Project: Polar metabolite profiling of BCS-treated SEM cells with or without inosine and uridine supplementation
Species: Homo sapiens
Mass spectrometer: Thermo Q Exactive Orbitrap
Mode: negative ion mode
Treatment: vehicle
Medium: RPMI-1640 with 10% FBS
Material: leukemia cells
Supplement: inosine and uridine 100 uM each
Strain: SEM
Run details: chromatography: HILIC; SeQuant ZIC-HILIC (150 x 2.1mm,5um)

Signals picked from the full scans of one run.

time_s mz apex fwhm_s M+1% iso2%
399 274.002 9.6e5 5 - -
399 98.743 8.6e5 5 - -
399 410.959 8.5e5 5 - -
399 422.996 8.2e5 5 - -
399 390.049 8.2e5 17 - -
399 232.974 8.0e5 5 - -
399 154.964 7.5e5 5 - -
399 460.960 7.4e5 7 - -
399 395.171 7.4e5 9 - -
399 422.003 7.4e5 13 - -
399 380.064 7.3e5 5 - -
399 228.013 7.2e5 5 - -
399 407.027 6.9e5 5 - -
399 379.007 6.8e5 6 - -
399 287.058 6.6e5 5 - -
399 200.018 6.6e5 5 - -
399 394.751 6.5e5 8 - -
399 205.987 6.5e5 5 - -
399 435.078 6.3e5 6 - -
399 233.982 6.3e5 5 - -
399 227.005 5.9e5 7 - -
399 213.992 5.9e5 9 - -
399 242.982 5.9e5 3 - -
399 398.956 5.8e5 5 - -
399 407.063 5.0e5 5 - -
399 173.083 5.0e5 14 - -
399 124.995 4.9e5 8 - -
399 152.986 4.3e5 5 - -
399 426.058 4.2e5 6 - -
399 166.055 4.2e5 32 - -
399 217.017 4.1e5 5 - -
399 377.053 3.3e5 17 - -
399 207.015 2.8e5 6 - -
399 183.014 2.7e5 19 - -
399 302.052 2.7e5 5 - -
399 189.053 2.5e5 15 - -
399 521.059 2.4e5 5 - -
399 184.962 2.4e5 17 - -
399 248.046 2.3e5 21 - -
399 379.068 2.1e5 15 - -
